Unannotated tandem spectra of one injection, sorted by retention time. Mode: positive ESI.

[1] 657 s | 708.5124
439.2030 15
440.2057 4
495.2667 79
496.2696 25
497.2729 4
551.3290 97
552.3324 40
553.3359 9
607.3916 100
608.3967 39
609.3998 7
663.4547 81
664.4581 39
665.4626 8
708.5127 25

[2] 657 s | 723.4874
439.2046 4
495.2666 18
496.2699 5
551.3279 20
552.3331 6
607.3914 19
608.3951 7
663.4543 12
664.4579 5
685.4364 100
686.4398 32
687.4421 4

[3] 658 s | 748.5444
86.0960 100
87.0997 11
89.0610 6
123.0415 13
237.1054 8
253.1388 5
271.1143 7
285.1290 6
295.1477 7
367.2125 6
685.4442 15
686.4440 8
745.6058 6
746.6230 6

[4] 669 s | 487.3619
123.0415 10
137.0566 10
181.0859 6
195.0993 11
197.0784 12
223.0936 6
253.1436 5
411.2062 5
485.3469 7
487.3602 100

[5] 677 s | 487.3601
123.0411 10
197.0796 5
255.1182 9
485.2655 5
485.3413 9
487.3604 100

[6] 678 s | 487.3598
123.0433 10
137.0540 5
165.0877 5
181.0824 6
197.0757 6
209.0798 8
223.0931 5
359.2082 5
487.3608 100

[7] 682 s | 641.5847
89.0613 5
123.0423 17
177.1129 5
181.0858 5
195.0973 6
197.0716 7
223.0954 8
253.1036 8
255.1205 5
267.0827 6
281.1351 5
283.2575 13
295.1537 5
311.2994 5
325.1604 5
337.1676 6
638.6220 5
641.5854 100

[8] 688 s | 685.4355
123.0405 12
124.0466 7
137.0576 9
197.0764 6
209.1186 5
223.0954 10
237.1126 12
251.1244 8
253.1066 10
267.1158 10
323.1451 9
369.1901 7
381.1577 6
498.2489 5
683.6239 25
685.4325 100

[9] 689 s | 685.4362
123.0413 18
177.0945 6
181.0821 9
195.0967 10
197.0764 8
253.1029 8
255.1210 6
277.1377 5
281.1348 5
313.1569 6
323.1457 8
465.2161 5
683.6302 38
685.4384 100

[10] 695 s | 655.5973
89.0594 2
123.0405 6
133.0856 4
137.0570 4
195.0938 3
207.0936 2
209.0750 3
223.0920 2
237.1089 4
245.0806 2
253.1406 2
267.1190 2
279.1535 2
295.1159 2
311.1404 2
459.2744 2
653.5801 2
655.5980 100

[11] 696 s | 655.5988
89.0576 2
123.0412 4
133.0868 4
151.0729 3
181.0829 3
195.0968 3
197.0790 4
211.0867 2
267.1194 3
293.1329 3
323.1410 2
653.3262 2
653.5790 2
655.5989 100

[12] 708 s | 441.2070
89.0588 54
123.0405 100
165.0517 62
181.0801 89
193.0774 43
197.0748 35
223.0964 47
225.0731 57
235.0959 35
235.1281 44
237.1101 70
251.1245 39
293.1366 65
295.1458 38
439.2279 35

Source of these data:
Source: Homo sapiens
Mass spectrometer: maXis
Material: urine
Treatment: storage in freezer for 3 months
Study: Urine Storage Study 5.16.22
Tags: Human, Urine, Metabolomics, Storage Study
